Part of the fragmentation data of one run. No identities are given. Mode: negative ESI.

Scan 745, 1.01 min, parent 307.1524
**++++ [above 60% of base peak]** 255.2306
**+++ [25-60%]** 129.0579
**++ [5-25%]** 80.9145, 61.9881, 96.9614, 129.0451, 161.0603, 211.1063, 222.9939

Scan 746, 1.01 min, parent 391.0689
**++++ [above 60% of base peak]** 80.9183
**+++ [25-60%]** 59.0176
**++ [5-25%]** 61.9870, 78.9173, 129.0499, 182.8184, 192.0476, 195.1445, 221.1429, 236.1001, 236.1131, 241.0790, 255.2306, 327.0433

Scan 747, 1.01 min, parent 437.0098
**++++ [above 60% of base peak]** 80.9132, 78.9198, 353.0428, 110.9875
**+++ [25-60%]** 221.1470, 236.1109, 255.2418
**++ [5-25%]** 61.9892, 129.0531, 375.3152

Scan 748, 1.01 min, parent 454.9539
**++++ [above 60% of base peak]** 353.0480
**++ [5-25%]** 354.0520, 351.0338, 375.0321
**+ [below 5%]** 78.9173, 80.9170, 93.0324, 376.0233

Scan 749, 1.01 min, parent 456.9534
**++++ [above 60% of base peak]** 353.0507
**++ [5-25%]** 375.0376, 354.0520
**+ [below 5%]** 355.0548

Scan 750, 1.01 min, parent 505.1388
**++++ [above 60% of base peak]** 353.0454, 375.0294
**++ [5-25%]** 241.0724, 376.0315, 354.0626, 129.0563, 165.8966, 189.0123, 281.2487, 351.9532, 353.1299, 355.0309, 377.0103, 443.1560

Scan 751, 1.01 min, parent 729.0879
**++++ [above 60% of base peak]** 353.0428
**+++ [25-60%]** 80.9132, 353.0665, 375.0267
**++ [5-25%]** 282.2487, 354.0414, 375.0430

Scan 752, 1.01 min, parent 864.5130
**++++ [above 60% of base peak]** 770.5629
**+++ [25-60%]** 353.0560, 768.5477, 770.5941
**++ [5-25%]** 456.9453, 729.0626, 729.5255, 771.5696

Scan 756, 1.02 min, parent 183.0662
**++++ [above 60% of base peak]** 80.9169, 78.9185
**++ [5-25%]** 139.0765
**+ [below 5%]** 109.0171, 79.9617, 45.9977, 79.0171, 81.9504, 99.9266, 101.0619, 101.9226, 123.0118, 137.0112

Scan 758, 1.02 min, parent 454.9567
**++++ [above 60% of base peak]** 353.0478
**++ [5-25%]** 375.0237, 273.0891
**+ [below 5%]** 195.0442, 354.0518, 93.0364, 272.0846, 289.0929

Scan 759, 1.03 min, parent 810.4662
**++++ [above 60% of base peak]** 353.0425, 716.5278
**+++ [25-60%]** 716.5541
**++ [5-25%]** 78.9235, 253.2275, 375.0291, 717.5098, 163.8900, 255.2349, 351.0204, 354.0306, 354.0544, 714.5357, 720.9692, 723.4765, 736.4981

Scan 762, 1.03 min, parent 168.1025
**++++ [above 60% of base peak]** 78.9172
**++ [5-25%]** 122.0334, 52.0179, 61.9869, 122.0272, 123.0055, 132.8687
**+ [below 5%]** 45.9920, 66.0324, 68.9959, 78.9547, 79.9542, 80.9195, 82.9545, 93.0256, 94.0325, 97.9295

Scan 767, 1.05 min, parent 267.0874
**++++ [above 60% of base peak]** 129.0577, 98.9583, 115.0398
**+++ [25-60%]** 78.9222, 80.9232, 96.9654, 119.0499, 171.1036
**++ [5-25%]** 59.0122, 61.9891, 79.9566, 115.0473, 171.1367, 182.8048, 185.1491, 223.2119

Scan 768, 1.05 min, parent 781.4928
**++++ [above 60% of base peak]** 687.5379
**+++ [25-60%]** 687.5637
**++ [5-25%]** 731.5717, 129.0513, 455.9541, 685.5240, 685.5497, 688.5404, 731.5261, 78.9184, 281.2460, 354.0463, 685.4614, 688.4777, 699.4416, 699.4937

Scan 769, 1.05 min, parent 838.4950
**++++ [above 60% of base peak]** 744.5467
**++ [5-25%]** 742.5314, 78.9184, 687.5342, 745.5516, 80.9169, 253.2274, 281.2530, 743.5272, 764.5087, 764.5592
**+ [below 5%]** 136.8714, 253.2072, 255.2258, 303.2306, 673.4954, 742.2098, 742.4854, 743.5463, 744.8765, 745.5746, 747.5710, 820.4316

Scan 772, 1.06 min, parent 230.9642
**++++ [above 60% of base peak]** 78.9197
**++ [5-25%]** 102.9165, 129.0577, 154.9492, 61.9902, 80.9156, 97.9308, 101.9070, 126.9007, 136.0179, 171.1073, 199.0659

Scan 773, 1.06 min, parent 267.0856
**++++ [above 60% of base peak]** 129.0577, 98.9583
**+++ [25-60%]** 78.9184, 80.9144, 115.0413, 171.1422, 61.9924, 80.9232, 182.8239
**++ [5-25%]** 59.0122, 71.0500, 78.9571, 96.9585, 137.0243, 151.0318, 165.8982, 171.0926, 195.1403

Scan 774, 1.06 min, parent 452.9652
**++++ [above 60% of base peak]** 351.0308, 352.0319, 353.0476, 129.0577, 375.0262, 434.9617
**+++ [25-60%]** 78.9134, 80.9119, 241.0721, 304.8059, 351.0097, 353.0608, 371.0017, 371.0531, 389.0019, 392.9973
**++ [5-25%]** 61.9858, 127.9491, 136.8714, 163.8971, 165.8945, 301.1568, 434.9793, 435.1903

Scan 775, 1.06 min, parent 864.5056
**++++ [above 60% of base peak]** 770.5698
**+++ [25-60%]** 768.5429, 864.5076, 80.9182, 790.5079
**++ [5-25%]** 771.5648, 78.9172, 182.8105, 281.2412, 352.0398, 353.0370, 375.0099, 771.5882

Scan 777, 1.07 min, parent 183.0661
**++++ [above 60% of base peak]** 80.9169, 78.9197
**+++ [25-60%]** 139.0780
**++ [5-25%]** 101.0576
**+ [below 5%]** 101.0661, 109.0214, 95.0147, 101.9225, 111.0436, 123.0101, 137.0128, 153.0050

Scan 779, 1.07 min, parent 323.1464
**++++ [above 60% of base peak]** 241.0721, 78.9184, 129.0593, 198.0660, 305.2010
**+++ [25-60%]** 42.0021, 59.0165, 80.9144, 80.9662, 116.9268, 171.0981, 305.2206
**++ [5-25%]** 79.9554, 96.9599, 117.9211, 180.8249, 182.8238, 242.0701, 243.1864, 279.0399

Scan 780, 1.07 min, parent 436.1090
**++++ [above 60% of base peak]** 80.9169
**++ [5-25%]** 162.8428, 78.9159, 376.0282, 351.0280, 130.0653
**+ [below 5%]** 61.9858, 116.9253, 129.0513, 165.8927, 193.0456, 241.0590, 255.2257, 352.0291, 376.0064, 376.0473, 378.0199

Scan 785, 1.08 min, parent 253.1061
**++++ [above 60% of base peak]** 80.9194, 99.9265, 171.1017
**+++ [25-60%]** 122.0318, 127.0780, 129.0513, 157.1133, 171.1458, 178.8370, 191.0847, 207.1396

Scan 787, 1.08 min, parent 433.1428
**++++ [above 60% of base peak]** 353.0449
**++ [5-25%]** 93.0350, 195.0460, 289.0903, 79.9604, 129.0561, 273.0866
**+ [below 5%]** 78.9209, 80.9156, 354.0356, 80.9675, 158.8458, 209.1079, 272.0798, 281.0951, 325.0308, 351.0254, 351.9474, 354.0462, 375.0207, 375.0452

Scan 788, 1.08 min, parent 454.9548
**++++ [above 60% of base peak]** 353.0449
**++ [5-25%]** 375.0234, 354.0436

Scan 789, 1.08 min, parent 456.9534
**++++ [above 60% of base peak]** 353.0475
**++ [5-25%]** 375.0234, 355.0331
**+ [below 5%]** 354.0462

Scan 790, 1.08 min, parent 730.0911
**++++ [above 60% of base peak]** 353.0396
**++ [5-25%]** 375.0262, 730.0824, 354.0356, 255.2370, 267.2366, 281.2577, 355.0278, 355.0384
**+ [below 5%]** 376.0173, 377.0370

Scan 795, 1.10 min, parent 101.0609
**++++ [above 60% of base peak]** 83.9325, 84.9487
**+++ [25-60%]** 41.0028, 71.0156, 74.0963, 83.9492, 101.0591

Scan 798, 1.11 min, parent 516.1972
**++++ [above 60% of base peak]** 78.9197
**+++ [25-60%]** 80.9169, 157.1256, 158.8458, 375.0208
**++ [5-25%]** 160.8426, 287.1394, 353.0450, 376.0446, 114.0382, 129.0545, 160.8283, 171.0963, 184.8165, 230.9615, 281.0952, 376.0146

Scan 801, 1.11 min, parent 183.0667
**++++ [above 60% of base peak]** 80.9169, 78.9171
**+++ [25-60%]** 139.0730
**++ [5-25%]** 109.0170
**+ [below 5%]** 42.0003, 59.0121, 59.0164, 101.0562, 101.9197, 111.0465, 61.9869, 79.9591, 95.0147, 99.9307, 101.0689, 101.9282, 123.0116, 123.9031, 153.0033, 178.8425

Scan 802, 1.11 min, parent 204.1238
**++++ [above 60% of base peak]** 78.9171, 139.0764
**+++ [25-60%]** 80.9131, 100.0431, 134.0373, 162.0119, 182.8294, 183.0613

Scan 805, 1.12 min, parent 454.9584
**++++ [above 60% of base peak]** 353.0474
**++ [5-25%]** 375.0260, 354.0487

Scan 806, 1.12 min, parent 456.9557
**++++ [above 60% of base peak]** 353.0448
**++ [5-25%]** 375.0260, 355.0409, 354.0487

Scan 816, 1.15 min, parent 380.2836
**++++ [above 60% of base peak]** 80.9169
**+++ [25-60%]** 78.9159
**++ [5-25%]** 59.0143, 93.0336, 284.2678, 335.2479, 351.0490, 61.9846, 116.9328, 129.0592, 130.0605, 136.8795, 228.0005, 228.0493, 254.0866, 277.0108, 284.2820, 299.0000, 319.2580, 336.3138, 345.2496, 362.2763, 363.2478

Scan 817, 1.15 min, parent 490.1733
**++++ [above 60% of base peak]** 182.8275, 80.9169, 78.9171
**+++ [25-60%]** 160.8407, 180.8286, 375.0233
**++ [5-25%]** 184.8203, 353.0395, 284.7299, 353.0554, 371.0583, 129.0513, 282.7441, 286.7370, 354.0461, 371.0773, 380.2770
**+ [below 5%]** 146.9668, 158.8404, 163.8934, 165.8963, 184.8317, 185.0152, 284.2796, 352.2822, 372.0388, 388.2454

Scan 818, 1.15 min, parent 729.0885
**++++ [above 60% of base peak]** 353.0448
**++ [5-25%]** 375.0288, 354.0540
**+ [below 5%]** 353.0078

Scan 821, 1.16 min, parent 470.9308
**++++ [above 60% of base peak]** 353.0474
**++ [5-25%]** 391.0023
**+ [below 5%]** 375.0287, 129.0560, 163.8934, 180.8248, 354.0461, 165.8926, 182.8180

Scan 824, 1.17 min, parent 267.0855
**++++ [above 60% of base peak]** 129.0560, 78.9184, 115.0397
**+++ [25-60%]** 80.9143, 171.0998, 96.9571, 61.9924, 98.9597, 171.1384, 182.8237
**++ [5-25%]** 79.9616, 98.9513, 98.9639, 101.0590, 163.8916, 165.9017, 185.1203, 59.0143, 79.9541, 80.9598, 108.0216, 114.9312, 119.0513, 125.0915, 127.1112, 137.0160, 139.0382, 151.0317

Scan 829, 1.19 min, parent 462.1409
**++++ [above 60% of base peak]** 80.9169, 78.9197
**+++ [25-60%]** 160.8462
**++ [5-25%]** 129.0529, 180.8249, 182.8219, 269.2434, 377.0344
**+ [below 5%]** 59.0111, 80.9650, 96.9557, 138.8677, 158.8441, 184.8204, 209.1141, 236.0977, 237.1157, 279.2371, 286.7300, 317.0651, 339.0562, 357.0907, 360.2307, 377.0071, 402.2546, 445.0298

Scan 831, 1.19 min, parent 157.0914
**++++ [above 60% of base peak]** 59.0176
**++ [5-25%]** 42.0012, 57.0332, 80.9194, 44.0117, 57.9783, 60.0181, 61.0183, 78.9172, 78.9659, 96.9557, 97.9281, 114.9328, 130.0717

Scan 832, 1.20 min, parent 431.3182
**++++ [above 60% of base peak]** 431.3121, 158.8476, 78.9209
**+++ [25-60%]** 184.8261, 59.0143
**++ [5-25%]** 80.9144, 59.0186, 129.0529, 184.8127, 221.1572, 101.0520, 115.0398, 125.0319, 165.8873, 168.0461, 182.8219, 220.1449, 236.1041, 283.2596, 311.1655, 337.2397, 370.1091, 371.0396, 387.3242, 401.2857

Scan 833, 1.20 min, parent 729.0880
**++++ [above 60% of base peak]** 353.0450
**+++ [25-60%]** 729.0920
**++ [5-25%]** 375.0290, 281.2483, 354.0410
**+ [below 5%]** 253.2251, 354.0622, 376.0228

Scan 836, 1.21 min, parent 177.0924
**++++ [above 60% of base peak]** 80.9157
**+++ [25-60%]** 78.9235, 79.9554, 97.9351, 59.0165, 76.9733, 133.1053
**++ [5-25%]** 94.9805, 78.9122, 116.9208, 126.9356, 131.0673, 149.0337

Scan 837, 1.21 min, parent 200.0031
**++++ [above 60% of base peak]** 79.9604
**+++ [25-60%]** 93.0337, 156.9989, 61.9858, 80.9170, 200.0009
**++ [5-25%]** 41.9976, 118.0295, 57.9730, 59.0144, 88.0036, 95.9691, 114.9344, 117.9273, 120.8968, 138.0593, 162.8358

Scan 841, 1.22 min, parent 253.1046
**++++ [above 60% of base peak]** 129.0562, 157.1222
**+++ [25-60%]** 78.9160, 80.9157, 115.0398
**++ [5-25%]** 59.0111, 79.9579, 89.0268, 97.0679, 111.0126, 157.0905, 171.1313, 171.8526, 191.0868, 207.1337, 207.1479, 209.1528, 41.9976, 59.0176, 61.9858, 77.0424, 80.9650, 99.0800, 101.0563, 127.1098, 151.0457, 168.0772, 171.0982

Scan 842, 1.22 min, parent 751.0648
**++++ [above 60% of base peak]** 375.0292
**+++ [25-60%]** 751.0717, 303.2332
**++ [5-25%]** 304.2299, 61.9869, 80.9157, 129.0514, 227.2037, 330.2527, 331.2646, 353.0293, 376.0176, 589.1078, 701.5320

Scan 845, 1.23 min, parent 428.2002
**++++ [above 60% of base peak]** 59.0132, 129.0545, 61.9924, 80.9194, 353.0423, 371.0558
**+++ [25-60%]** 165.8927, 165.9000, 299.0026, 354.0516, 229.1265, 271.1373, 350.3308, 354.0251, 391.9951
**++ [5-25%]** 78.9122, 79.9617, 87.0072, 100.9404, 115.0368, 116.9268, 146.9618, 151.0370, 155.1049, 157.1221, 158.0923, 169.0914, 180.8211

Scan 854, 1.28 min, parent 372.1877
**++++ [above 60% of base peak]** 100.9334, 156.9989
**+++ [25-60%]** 59.0176
**++ [5-25%]** 158.0023, 78.9197, 93.0364, 116.9284, 61.9902, 94.0366, 138.8728, 158.9983, 165.8910, 278.0223, 294.2668, 372.1855, 79.9542, 80.9170, 96.9586, 118.0677, 121.0281, 129.0450, 129.0530, 157.1257, 157.9899, 158.0094, 206.0028, 267.0163, 276.1185

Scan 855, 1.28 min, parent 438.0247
**++++ [above 60% of base peak]** 353.0452
**++ [5-25%]** 375.0292, 354.0491

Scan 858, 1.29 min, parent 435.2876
**++++ [above 60% of base peak]** 375.0265
**+++ [25-60%]** 435.2814, 167.0077, 78.9210
**++ [5-25%]** 80.9144, 110.9874, 129.0546, 267.2690, 353.0425, 376.0258, 61.9880, 78.9609, 96.9641, 115.0459, 119.9470, 146.9602, 160.8391, 162.8358, 163.8954, 192.0436, 241.0679, 267.2506, 377.0237
**+ [below 5%]** 74.0020, 79.9617, 93.0337, 131.0592, 152.0438

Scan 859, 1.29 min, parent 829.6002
**++++ [above 60% of base peak]** 829.5977, 755.5646
**+++ [25-60%]** 129.0594, 685.5244, 435.2814, 747.5023, 756.5459, 756.5962
**++ [5-25%]** 61.9869, 61.9947, 96.9586, 162.8376, 375.0074, 392.2263, 713.5595, 747.5330, 754.5452, 755.5067, 755.5298, 779.5793

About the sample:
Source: Homo sapiens
Mass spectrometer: ABI Sciex 6600 TripleTOF
Run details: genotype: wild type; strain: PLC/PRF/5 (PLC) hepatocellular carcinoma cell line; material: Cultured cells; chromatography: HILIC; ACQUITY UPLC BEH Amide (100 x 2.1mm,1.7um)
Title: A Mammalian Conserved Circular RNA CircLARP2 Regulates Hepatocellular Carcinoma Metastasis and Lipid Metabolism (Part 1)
